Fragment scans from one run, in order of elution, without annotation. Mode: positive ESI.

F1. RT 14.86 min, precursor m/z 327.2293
- (48.9083 m/z, 80)
- (60.0562 m/z, 58)
- (70.9524 m/z, 61)
- (115.9603 m/z, 66)
- (116.9726 m/z, 79)
- (126.9696 m/z, 65)
- (157.1053 m/z, 62)
- (157.9885 m/z, 62)
- (185.0272 m/z, 87)
- (186.2183 m/z, 59)
- (192.8748 m/z, 135)
- (193.8802 m/z, 68)
- (202.8655 m/z, 81)
- (203.8887 m/z, 69)
- (205.8813 m/z, 56)
- (210.8834 m/z, 60)
- (215.8925 m/z, 152)
- (217.8827 m/z, 93)
- (217.9082 m/z, 79)
- (224.8791 m/z, 76)
- (228.1009 m/z, 64)
- (228.8941 m/z, 198)
- (230.8670 m/z, 75)
- (232.8659 m/z, 56)
- (233.8982 m/z, 255)
- (235.8931 m/z, 148)
- (238.8779 m/z, 110)
- (243.8827 m/z, 108)
- (245.8793 m/z, 106)
- (254.8460 m/z, 92)
- (261.8930 m/z, 134)
- (263.8915 m/z, 57)
- (281.9040 m/z, 60)
- (315.2450 m/z, 58)
- (325.2112 m/z, 134)
- (327.2289 m/z, 999)

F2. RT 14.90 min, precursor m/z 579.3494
- (116.9743 m/z, 96)
- (124.0589 m/z, 108)
- (125.1083 m/z, 94)
- (142.9371 m/z, 102)
- (142.9703 m/z, 144)
- (144.9331 m/z, 100)
- (159.9708 m/z, 134)
- (164.9491 m/z, 104)
- (190.0218 m/z, 118)
- (190.9024 m/z, 130)
- (208.1663 m/z, 86)
- (211.0325 m/z, 130)
- (214.1161 m/z, 110)
- (257.0655 m/z, 84)
- (287.1611 m/z, 96)
- (291.0919 m/z, 96)
- (298.1577 m/z, 100)
- (304.2534 m/z, 108)
- (312.2766 m/z, 152)
- (328.0888 m/z, 92)
- (337.1845 m/z, 84)
- (343.3591 m/z, 150)
- (410.3009 m/z, 82)
- (413.2580 m/z, 88)
- (423.2541 m/z, 88)
- (444.3082 m/z, 96)
- (453.2139 m/z, 110)
- (497.3822 m/z, 88)
- (511.4129 m/z, 110)
- (531.2728 m/z, 82)
- (549.2912 m/z, 82)
- (553.2816 m/z, 108)
- (576.3997 m/z, 86)
- (577.2452 m/z, 96)
- (577.4078 m/z, 201)
- (579.3475 m/z, 999)

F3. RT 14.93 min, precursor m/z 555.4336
- (113.0606 m/z, 85)
- (142.9204 m/z, 81)
- (158.9667 m/z, 91)
- (174.1232 m/z, 91)
- (195.0695 m/z, 61)
- (201.1259 m/z, 86)
- (209.0735 m/z, 75)
- (213.0441 m/z, 116)
- (239.0637 m/z, 63)
- (253.1951 m/z, 80)
- (255.0583 m/z, 56)
- (264.2677 m/z, 81)
- (301.2680 m/z, 70)
- (306.0971 m/z, 80)
- (310.1305 m/z, 90)
- (311.6831 m/z, 95)
- (323.2032 m/z, 75)
- (331.2430 m/z, 56)
- (344.2140 m/z, 56)
- (385.1473 m/z, 80)
- (387.1674 m/z, 90)
- (406.9822 m/z, 60)
- (411.3165 m/z, 60)
- (425.3420 m/z, 75)
- (463.0415 m/z, 80)
- (469.9449 m/z, 78)
- (486.3471 m/z, 63)
- (489.3202 m/z, 108)
- (497.2933 m/z, 90)
- (497.3244 m/z, 95)
- (513.3293 m/z, 75)
- (550.9880 m/z, 56)
- (552.3580 m/z, 61)
- (552.5942 m/z, 88)
- (553.3421 m/z, 66)
- (555.4337 m/z, 999)

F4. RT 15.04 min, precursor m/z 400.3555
- (116.0496 m/z, 88)
- (117.9567 m/z, 66)
- (120.0775 m/z, 80)
- (120.9700 m/z, 66)
- (150.1335 m/z, 81)
- (159.9859 m/z, 88)
- (166.9258 m/z, 71)
- (172.1393 m/z, 98)
- (172.9894 m/z, 71)
- (173.1149 m/z, 80)
- (173.1332 m/z, 97)
- (182.9268 m/z, 74)
- (189.1351 m/z, 87)
- (199.0678 m/z, 80)
- (201.0245 m/z, 66)
- (202.9767 m/z, 73)
- (209.0678 m/z, 71)
- (215.0042 m/z, 81)
- (217.1429 m/z, 69)
- (219.1481 m/z, 104)
- (231.0976 m/z, 67)
- (239.1653 m/z, 74)
- (271.0700 m/z, 92)
- (285.2679 m/z, 210)
- (290.8817 m/z, 66)
- (310.3062 m/z, 108)
- (317.1039 m/z, 85)
- (331.1817 m/z, 87)
- (331.3047 m/z, 80)
- (340.2978 m/z, 84)
- (352.1961 m/z, 76)
- (357.1975 m/z, 125)
- (379.3422 m/z, 77)
- (398.1606 m/z, 74)
- (398.3487 m/z, 149)
- (400.3548 m/z, 999)

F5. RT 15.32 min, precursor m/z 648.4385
- (157.1274 m/z, 142)
- (174.9608 m/z, 107)
- (197.1121 m/z, 114)
- (255.1534 m/z, 119)
- (278.1847 m/z, 114)
- (307.2527 m/z, 130)
- (313.1903 m/z, 146)
- (331.2248 m/z, 119)
- (345.1967 m/z, 119)
- (380.2327 m/z, 123)
- (381.2366 m/z, 126)
- (389.2540 m/z, 281)
- (434.3215 m/z, 135)
- (438.2699 m/z, 270)
- (447.2930 m/z, 149)
- (467.3457 m/z, 142)
- (482.2970 m/z, 192)
- (488.3180 m/z, 130)
- (505.3355 m/z, 137)
- (516.8344 m/z, 128)
- (545.3787 m/z, 121)
- (563.3861 m/z, 247)
- (624.9158 m/z, 123)
- (641.0888 m/z, 119)
- (643.1691 m/z, 119)
- (644.4703 m/z, 130)
- (646.3387 m/z, 158)
- (646.4702 m/z, 117)
- (648.4378 m/z, 999)

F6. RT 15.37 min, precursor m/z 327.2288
- (116.9721 m/z, 90)
- (133.1026 m/z, 93)
- (133.9777 m/z, 105)
- (162.9366 m/z, 231)
- (168.9917 m/z, 121)
- (184.9810 m/z, 91)
- (186.2197 m/z, 195)
- (186.9679 m/z, 93)
- (187.2153 m/z, 115)
- (190.9400 m/z, 84)
- (194.8699 m/z, 104)
- (202.9672 m/z, 102)
- (210.8825 m/z, 95)
- (215.8884 m/z, 235)
- (217.8809 m/z, 89)
- (218.2191 m/z, 88)
- (220.8683 m/z, 85)
- (221.8664 m/z, 132)
- (222.8629 m/z, 174)
- (228.8957 m/z, 152)
- (230.8632 m/z, 137)
- (230.9982 m/z, 115)
- (232.8610 m/z, 232)
- (233.9029 m/z, 123)
- (235.8968 m/z, 137)
- (238.8791 m/z, 195)
- (239.1563 m/z, 95)
- (243.8816 m/z, 163)
- (245.8835 m/z, 99)
- (246.9043 m/z, 102)
- (251.9031 m/z, 84)
- (256.8932 m/z, 143)
- (261.8928 m/z, 102)
- (306.0970 m/z, 88)
- (325.2184 m/z, 214)
- (327.2294 m/z, 999)

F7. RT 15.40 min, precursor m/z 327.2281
- (63.0152 m/z, 97)
- (100.0477 m/z, 84)
- (115.9655 m/z, 219)
- (126.9689 m/z, 87)
- (148.9533 m/z, 184)
- (162.9343 m/z, 116)
- (178.1088 m/z, 84)
- (180.9437 m/z, 151)
- (184.9955 m/z, 121)
- (192.8762 m/z, 117)
- (197.0590 m/z, 87)
- (202.8662 m/z, 99)
- (205.8952 m/z, 95)
- (210.8815 m/z, 149)
- (215.0826 m/z, 103)
- (217.8847 m/z, 148)
- (220.8690 m/z, 89)
- (221.9906 m/z, 85)
- (224.0716 m/z, 85)
- (227.1737 m/z, 89)
- (228.8906 m/z, 116)
- (230.8705 m/z, 147)
- (232.8576 m/z, 149)
- (233.8970 m/z, 371)
- (235.8921 m/z, 121)
- (238.8763 m/z, 123)
- (243.8837 m/z, 112)
- (244.8857 m/z, 105)
- (245.8767 m/z, 167)
- (246.9024 m/z, 117)
- (247.8809 m/z, 93)
- (261.8940 m/z, 108)
- (263.8869 m/z, 103)
- (263.9128 m/z, 109)
- (325.2169 m/z, 148)
- (327.2275 m/z, 999)

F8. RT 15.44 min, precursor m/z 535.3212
- (130.1584 m/z, 105)
- (158.9641 m/z, 164)
- (179.1796 m/z, 97)
- (215.7858 m/z, 105)
- (226.1414 m/z, 115)
- (228.1036 m/z, 96)
- (241.1643 m/z, 90)
- (255.1090 m/z, 117)
- (264.2699 m/z, 87)
- (301.2037 m/z, 177)
- (315.9472 m/z, 103)
- (318.7927 m/z, 121)
- (320.8276 m/z, 106)
- (325.2289 m/z, 123)
- (334.1543 m/z, 101)
- (336.7975 m/z, 179)
- (337.8130 m/z, 87)
- (339.2350 m/z, 90)
- (343.2336 m/z, 124)
- (353.8129 m/z, 97)
- (354.9730 m/z, 97)
- (379.7923 m/z, 123)
- (381.7984 m/z, 94)
- (406.7936 m/z, 103)
- (409.7882 m/z, 123)
- (415.8100 m/z, 85)
- (455.7859 m/z, 110)
- (467.1009 m/z, 115)
- (469.7983 m/z, 110)
- (470.2681 m/z, 99)
- (487.7999 m/z, 105)
- (491.2699 m/z, 92)
- (520.5072 m/z, 87)
- (532.4918 m/z, 99)
- (533.3936 m/z, 130)
- (535.3226 m/z, 999)

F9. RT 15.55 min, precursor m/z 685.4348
- (102.9635 m/z, 34)
- (147.0033 m/z, 43)
- (195.1443 m/z, 55)
- (247.0590 m/z, 59)
- (255.2078 m/z, 54)
- (256.9668 m/z, 42)
- (262.1418 m/z, 39)
- (297.2182 m/z, 43)
- (301.2136 m/z, 34)
- (352.6739 m/z, 39)
- (374.2992 m/z, 35)
- (381.3232 m/z, 49)
- (382.1116 m/z, 58)
- (397.0193 m/z, 57)
- (413.1774 m/z, 60)
- (450.2063 m/z, 35)
- (465.0545 m/z, 38)
- (471.2735 m/z, 50)
- (473.1568 m/z, 65)
- (476.6829 m/z, 47)
- (513.3975 m/z, 40)
- (521.1779 m/z, 43)
- (550.1863 m/z, 34)
- (553.3287 m/z, 44)
- (574.3646 m/z, 34)
- (592.1887 m/z, 56)
- (602.0341 m/z, 57)
- (610.1575 m/z, 62)
- (612.0984 m/z, 42)
- (613.4270 m/z, 48)
- (627.3992 m/z, 40)
- (643.2859 m/z, 52)
- (657.9333 m/z, 41)
- (683.2054 m/z, 50)
- (683.4330 m/z, 70)
- (685.4357 m/z, 999)

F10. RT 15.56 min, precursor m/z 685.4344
- (166.0845 m/z, 89)
- (175.0345 m/z, 68)
- (225.0428 m/z, 102)
- (243.1068 m/z, 52)
- (245.1069 m/z, 62)
- (315.1953 m/z, 65)
- (325.2195 m/z, 88)
- (335.1399 m/z, 65)
- (343.2105 m/z, 81)
- (380.0547 m/z, 60)
- (473.8831 m/z, 66)
- (481.3200 m/z, 52)
- (505.3355 m/z, 92)
- (525.2831 m/z, 49)
- (563.3842 m/z, 62)
- (627.9310 m/z, 76)
- (645.8389 m/z, 114)
- (673.7507 m/z, 58)
- (682.1542 m/z, 75)
- (682.4725 m/z, 84)
- (683.4334 m/z, 156)
- (683.5251 m/z, 68)
- (685.4347 m/z, 999)

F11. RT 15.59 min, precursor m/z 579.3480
- (58.9337 m/z, 87)
- (113.0436 m/z, 70)
- (119.9577 m/z, 58)
- (138.1326 m/z, 93)
- (158.9643 m/z, 81)
- (162.9106 m/z, 73)
- (186.9572 m/z, 75)
- (187.1203 m/z, 98)
- (190.9048 m/z, 110)
- (227.0842 m/z, 58)
- (255.0712 m/z, 87)
- (255.1442 m/z, 61)
- (272.9813 m/z, 75)
- (298.0172 m/z, 57)
- (327.2146 m/z, 60)
- (328.2313 m/z, 134)
- (341.2960 m/z, 84)
- (355.9814 m/z, 52)
- (363.1958 m/z, 53)
- (373.2222 m/z, 90)
- (397.2331 m/z, 63)
- (409.1146 m/z, 66)
- (415.2081 m/z, 75)
- (427.1275 m/z, 79)
- (438.2122 m/z, 61)
- (453.2099 m/z, 69)
- (493.2285 m/z, 60)
- (513.2758 m/z, 67)
- (535.1653 m/z, 67)
- (561.3482 m/z, 81)
- (563.1345 m/z, 53)
- (576.4004 m/z, 96)
- (576.4434 m/z, 81)
- (577.4365 m/z, 57)
- (577.5272 m/z, 69)
- (579.3506 m/z, 999)

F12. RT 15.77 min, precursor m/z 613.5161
- (154.1346 m/z, 71)
- (216.0430 m/z, 49)
- (221.1595 m/z, 62)
- (303.2294 m/z, 193)
- (314.1658 m/z, 47)
- (323.1820 m/z, 73)
- (333.2796 m/z, 62)
- (333.3266 m/z, 54)
- (334.2752 m/z, 58)
- (343.1726 m/z, 57)
- (357.2764 m/z, 57)
- (358.2163 m/z, 57)
- (362.8473 m/z, 67)
- (376.9804 m/z, 44)
- (418.2635 m/z, 60)
- (447.8810 m/z, 47)
- (448.0829 m/z, 37)
- (470.2038 m/z, 51)
- (477.2818 m/z, 67)
- (530.4531 m/z, 41)
- (611.3853 m/z, 90)
- (613.5135 m/z, 999)

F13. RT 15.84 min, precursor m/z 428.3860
- (109.1032 m/z, 69)
- (130.9966 m/z, 62)
- (144.9545 m/z, 59)
- (145.0119 m/z, 79)
- (145.0909 m/z, 55)
- (152.9964 m/z, 73)
- (158.9591 m/z, 58)
- (166.9925 m/z, 63)
- (170.9924 m/z, 66)
- (181.0523 m/z, 78)
- (183.0438 m/z, 59)
- (205.1174 m/z, 62)
- (218.1603 m/z, 74)
- (219.0420 m/z, 69)
- (230.0018 m/z, 81)
- (258.8882 m/z, 62)
- (267.1243 m/z, 96)
- (285.1199 m/z, 61)
- (291.1866 m/z, 63)
- (301.1372 m/z, 54)
- (314.1760 m/z, 76)
- (315.1820 m/z, 132)
- (341.9054 m/z, 59)
- (353.2149 m/z, 64)
- (371.2132 m/z, 54)
- (381.2839 m/z, 58)
- (385.2219 m/z, 59)
- (404.9315 m/z, 49)
- (409.1624 m/z, 49)
- (409.2951 m/z, 69)
- (412.3570 m/z, 59)
- (413.3571 m/z, 66)
- (423.0738 m/z, 48)
- (423.4664 m/z, 58)
- (425.2599 m/z, 54)
- (428.3851 m/z, 999)

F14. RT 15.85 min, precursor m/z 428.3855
- (123.0799 m/z, 70)
- (142.8965 m/z, 90)
- (149.0999 m/z, 86)
- (153.0234 m/z, 65)
- (157.0128 m/z, 70)
- (158.9646 m/z, 86)
- (165.0000 m/z, 62)
- (165.0879 m/z, 71)
- (170.9534 m/z, 74)
- (171.0313 m/z, 64)
- (174.9897 m/z, 67)
- (175.0081 m/z, 110)
- (175.9929 m/z, 72)
- (180.0986 m/z, 65)
- (184.9809 m/z, 62)
- (193.0476 m/z, 87)
- (194.0708 m/z, 93)
- (202.0881 m/z, 68)
- (262.0802 m/z, 84)
- (277.2570 m/z, 72)
- (281.0963 m/z, 70)
- (293.2286 m/z, 81)
- (299.2017 m/z, 89)
- (307.2038 m/z, 83)
- (325.0603 m/z, 92)
- (341.2110 m/z, 87)
- (356.2922 m/z, 90)
- (384.3331 m/z, 84)
- (385.2646 m/z, 95)
- (386.2563 m/z, 74)
- (396.3812 m/z, 89)
- (412.2761 m/z, 68)
- (412.3609 m/z, 90)
- (414.3573 m/z, 92)
- (425.2720 m/z, 81)
- (428.3877 m/z, 999)

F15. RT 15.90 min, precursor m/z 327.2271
- (100.9582 m/z, 94)
- (115.9624 m/z, 166)
- (116.9713 m/z, 163)
- (117.9586 m/z, 239)
- (158.9654 m/z, 101)
- (159.1620 m/z, 93)
- (175.9111 m/z, 100)
- (181.0842 m/z, 94)
- (185.8767 m/z, 94)
- (193.8724 m/z, 105)
- (204.8582 m/z, 94)
- (210.1005 m/z, 95)
- (210.8865 m/z, 196)
- (214.8814 m/z, 104)
- (215.8884 m/z, 217)
- (217.8848 m/z, 116)
- (219.8939 m/z, 139)
- (220.8684 m/z, 129)
- (222.8632 m/z, 111)
- (223.8573 m/z, 95)
- (230.8709 m/z, 163)
- (233.8979 m/z, 236)
- (235.8925 m/z, 326)
- (240.8709 m/z, 121)
- (245.8785 m/z, 202)
- (251.9069 m/z, 126)
- (253.9176 m/z, 132)
- (254.9056 m/z, 115)
- (256.8853 m/z, 187)
- (257.8879 m/z, 97)
- (261.8913 m/z, 268)
- (282.1522 m/z, 102)
- (325.1865 m/z, 142)
- (325.2154 m/z, 298)
- (325.2824 m/z, 109)
- (327.2275 m/z, 999)

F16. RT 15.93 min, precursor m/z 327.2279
- (90.9837 m/z, 58)
- (115.9669 m/z, 118)
- (117.9575 m/z, 87)
- (142.9535 m/z, 59)
- (177.1366 m/z, 58)
- (177.8542 m/z, 65)
- (178.9587 m/z, 62)
- (182.8972 m/z, 65)
- (186.2157 m/z, 100)
- (192.8718 m/z, 144)
- (194.8713 m/z, 60)
- (201.0215 m/z, 68)
- (210.8837 m/z, 243)
- (212.0818 m/z, 59)
- (215.0418 m/z, 75)
- (215.8896 m/z, 179)
- (220.8674 m/z, 139)
- (222.0558 m/z, 72)
- (222.8695 m/z, 58)
- (229.1042 m/z, 59)
- (231.8654 m/z, 59)
- (232.0652 m/z, 60)
- (233.8986 m/z, 302)
- (235.8909 m/z, 143)
- (239.8787 m/z, 85)
- (243.8841 m/z, 109)
- (244.8888 m/z, 111)
- (245.8864 m/z, 244)
- (255.1280 m/z, 68)
- (261.8962 m/z, 73)
- (262.8923 m/z, 106)
- (263.8905 m/z, 235)
- (263.9467 m/z, 75)
- (297.0841 m/z, 63)
- (325.2133 m/z, 137)
- (327.2282 m/z, 999)

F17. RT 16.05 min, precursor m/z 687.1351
- (157.1212 m/z, 246)
- (175.1292 m/z, 260)
- (181.0444 m/z, 291)
- (210.0115 m/z, 278)
- (233.1772 m/z, 291)
- (254.1639 m/z, 260)
- (268.8099 m/z, 264)
- (298.2092 m/z, 273)
- (313.1975 m/z, 542)
- (338.9789 m/z, 314)
- (343.2559 m/z, 309)
- (358.0883 m/z, 269)
- (365.0732 m/z, 202)
- (384.9881 m/z, 202)
- (400.2535 m/z, 350)
- (415.9373 m/z, 278)
- (425.1495 m/z, 206)
- (447.2872 m/z, 367)
- (475.1561 m/z, 206)
- (491.9003 m/z, 229)
- (496.3438 m/z, 291)
- (506.3548 m/z, 269)
- (507.6707 m/z, 282)
- (519.1736 m/z, 233)
- (535.1558 m/z, 255)
- (545.3616 m/z, 291)
- (553.4311 m/z, 242)
- (563.3654 m/z, 233)
- (599.4127 m/z, 242)
- (621.4229 m/z, 233)
- (647.5526 m/z, 242)
- (678.8372 m/z, 220)
- (678.9564 m/z, 260)
- (679.4507 m/z, 323)
- (685.5553 m/z, 224)
- (687.1355 m/z, 999)

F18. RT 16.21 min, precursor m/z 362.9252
- (90.9761 m/z, 133)
- (126.0484 m/z, 89)
- (133.0979 m/z, 100)
- (133.8810 m/z, 71)
- (137.0532 m/z, 131)
- (137.1296 m/z, 86)
- (158.9633 m/z, 999)
- (162.0160 m/z, 84)
- (168.0034 m/z, 102)
- (169.0381 m/z, 84)
- (172.0910 m/z, 115)
- (174.0915 m/z, 69)
- (175.1054 m/z, 109)
- (184.8912 m/z, 135)
- (194.8941 m/z, 86)
- (196.0029 m/z, 120)
- (199.1152 m/z, 96)
- (200.8608 m/z, 142)
- (219.1154 m/z, 82)
- (226.9506 m/z, 311)
- (226.9850 m/z, 80)
- (227.9533 m/z, 95)
- (228.1334 m/z, 89)
- (230.9583 m/z, 100)
- (236.1039 m/z, 69)
- (243.1159 m/z, 80)
- (245.2155 m/z, 84)
- (248.1752 m/z, 82)
- (254.8736 m/z, 80)
- (290.2274 m/z, 93)
- (296.2555 m/z, 95)
- (297.1697 m/z, 86)
- (313.0877 m/z, 71)
- (360.3521 m/z, 80)
- (361.1902 m/z, 98)
- (361.3506 m/z, 71)

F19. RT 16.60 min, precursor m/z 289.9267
- (113.9624 m/z, 227)
- (115.9586 m/z, 999)
- (128.8747 m/z, 167)
- (133.9697 m/z, 256)
- (143.8558 m/z, 143)
- (146.9068 m/z, 193)
- (150.9406 m/z, 128)
- (156.8909 m/z, 213)
- (157.8967 m/z, 176)
- (166.0904 m/z, 112)
- (168.8729 m/z, 126)
- (172.8631 m/z, 227)
- (173.9160 m/z, 172)
- (174.8728 m/z, 181)
- (174.9001 m/z, 341)
- (177.0997 m/z, 114)
- (180.8900 m/z, 147)
- (189.8820 m/z, 131)
- (190.8710 m/z, 588)
- (192.9137 m/z, 176)
- (197.8916 m/z, 159)
- (203.8554 m/z, 150)
- (205.0178 m/z, 123)
- (208.8842 m/z, 346)
- (210.9207 m/z, 177)
- (213.9241 m/z, 138)
- (218.8656 m/z, 148)
- (219.8885 m/z, 141)
- (219.9065 m/z, 133)
- (220.9048 m/z, 126)
- (226.8938 m/z, 327)
- (227.9566 m/z, 186)
- (235.9850 m/z, 128)
- (236.8071 m/z, 119)
- (246.8624 m/z, 126)
- (264.8696 m/z, 138)

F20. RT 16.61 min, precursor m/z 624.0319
- (331.9532 m/z, 38)
- (393.9688 m/z, 47)
- (455.9849 m/z, 36)
- (475.9951 m/z, 20)
- (477.9893 m/z, 61)
- (540.0058 m/z, 125)
- (541.0059 m/z, 22)
- (558.0151 m/z, 38)
- (622.0292 m/z, 999)

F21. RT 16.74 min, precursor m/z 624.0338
- (331.9523 m/z, 31)
- (351.9586 m/z, 30)
- (393.9702 m/z, 44)
- (413.9753 m/z, 24)
- (415.9714 m/z, 35)
- (455.9891 m/z, 39)
- (475.9933 m/z, 41)
- (477.9900 m/z, 71)
- (540.0049 m/z, 146)
- (541.0062 m/z, 27)
- (558.0162 m/z, 44)
- (622.0300 m/z, 999)
- (624.0331 m/z, 28)

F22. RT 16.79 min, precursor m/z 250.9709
- (58.9367 m/z, 67)
- (97.9941 m/z, 118)
- (113.9644 m/z, 97)
- (114.9610 m/z, 63)
- (115.9588 m/z, 999)
- (116.9625 m/z, 78)
- (117.9625 m/z, 79)
- (117.9957 m/z, 111)
- (121.0246 m/z, 92)
- (126.9739 m/z, 65)
- (133.9697 m/z, 432)
- (134.9723 m/z, 97)
- (135.9707 m/z, 64)
- (136.9948 m/z, 61)
- (144.0919 m/z, 63)
- (146.9477 m/z, 67)
- (146.9891 m/z, 62)
- (151.9751 m/z, 65)
- (152.9301 m/z, 62)
- (152.9818 m/z, 69)
- (153.0211 m/z, 65)
- (161.0940 m/z, 67)
- (166.0025 m/z, 64)
- (170.9640 m/z, 61)
- (173.0625 m/z, 63)
- (177.0204 m/z, 67)
- (182.9926 m/z, 70)
- (188.0159 m/z, 67)
- (193.0174 m/z, 68)
- (197.8196 m/z, 78)
- (207.1494 m/z, 69)
- (208.8810 m/z, 63)
- (213.0354 m/z, 80)
- (220.8876 m/z, 65)
- (222.9010 m/z, 67)
- (242.8807 m/z, 62)

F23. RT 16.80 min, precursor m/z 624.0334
- (331.9530 m/z, 38)
- (393.9710 m/z, 43)
- (413.9749 m/z, 32)
- (415.9744 m/z, 22)
- (455.9873 m/z, 30)
- (475.9933 m/z, 36)
- (477.9899 m/z, 60)
- (540.0064 m/z, 147)
- (541.0061 m/z, 26)
- (558.0174 m/z, 38)
- (622.0291 m/z, 999)
- (624.0339 m/z, 28)

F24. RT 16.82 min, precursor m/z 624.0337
- (393.9714 m/z, 27)
- (413.9756 m/z, 26)
- (415.9710 m/z, 22)
- (455.9866 m/z, 28)
- (475.9931 m/z, 41)
- (477.9881 m/z, 51)
- (540.0047 m/z, 118)
- (558.0152 m/z, 67)
- (622.0295 m/z, 999)
- (624.0312 m/z, 23)

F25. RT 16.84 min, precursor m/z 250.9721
- (97.9886 m/z, 119)
- (112.9189 m/z, 65)
- (113.9625 m/z, 144)
- (114.9635 m/z, 184)
- (115.9588 m/z, 999)
- (117.9620 m/z, 96)
- (123.0933 m/z, 78)
- (129.0610 m/z, 68)
- (132.9949 m/z, 67)
- (133.9685 m/z, 335)
- (137.8897 m/z, 66)
- (144.0681 m/z, 76)
- (148.9084 m/z, 70)
- (149.9386 m/z, 68)
- (164.9795 m/z, 64)
- (166.9772 m/z, 85)
- (169.9000 m/z, 67)
- (173.0600 m/z, 73)
- (174.8996 m/z, 136)
- (176.0114 m/z, 73)
- (176.9279 m/z, 85)
- (181.8691 m/z, 65)
- (182.0246 m/z, 62)
- (183.0075 m/z, 62)
- (184.9000 m/z, 86)
- (184.9703 m/z, 67)
- (187.0034 m/z, 74)
- (192.9401 m/z, 64)
- (206.9178 m/z, 117)
- (211.0268 m/z, 88)
- (215.8794 m/z, 71)
- (223.0287 m/z, 66)
- (224.9296 m/z, 81)
- (225.8645 m/z, 74)
- (233.1326 m/z, 67)
- (245.9697 m/z, 66)

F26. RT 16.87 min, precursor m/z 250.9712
- (80.0647 m/z, 97)
- (97.9929 m/z, 96)
- (100.9344 m/z, 77)
- (100.9943 m/z, 70)
- (107.0472 m/z, 77)
- (113.9628 m/z, 303)
- (115.9591 m/z, 999)
- (116.9617 m/z, 123)
- (117.9934 m/z, 70)
- (127.8558 m/z, 71)
- (131.9905 m/z, 77)
- (133.9694 m/z, 276)
- (134.9760 m/z, 74)
- (136.0079 m/z, 80)
- (137.0623 m/z, 84)
- (146.9695 m/z, 78)
- (151.8824 m/z, 75)
- (156.9757 m/z, 108)
- (160.9226 m/z, 84)
- (165.0008 m/z, 146)
- (167.9959 m/z, 70)
- (170.9610 m/z, 84)
- (174.9978 m/z, 81)
- (175.0215 m/z, 70)
- (177.0787 m/z, 71)
- (189.9753 m/z, 71)
- (190.0219 m/z, 89)
- (200.8640 m/z, 73)
- (201.9559 m/z, 100)
- (202.9625 m/z, 74)
- (207.9812 m/z, 75)
- (208.9386 m/z, 84)
- (223.8845 m/z, 71)
- (230.0533 m/z, 77)
- (231.1127 m/z, 86)
- (233.1570 m/z, 73)

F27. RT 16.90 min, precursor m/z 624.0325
- (331.9543 m/z, 22)
- (393.9708 m/z, 44)
- (413.9768 m/z, 35)
- (415.9718 m/z, 21)
- (455.9878 m/z, 33)
- (475.9920 m/z, 51)
- (477.9882 m/z, 51)
- (540.0062 m/z, 134)
- (558.0153 m/z, 53)
- (622.0295 m/z, 999)
- (624.0355 m/z, 26)

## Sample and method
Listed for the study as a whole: Homo sapiens, Rattus norvegicus
Acquired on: maXis
Preparation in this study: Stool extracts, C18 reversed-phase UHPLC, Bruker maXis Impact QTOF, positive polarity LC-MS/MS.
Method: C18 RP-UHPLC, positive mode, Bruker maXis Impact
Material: stool
Project: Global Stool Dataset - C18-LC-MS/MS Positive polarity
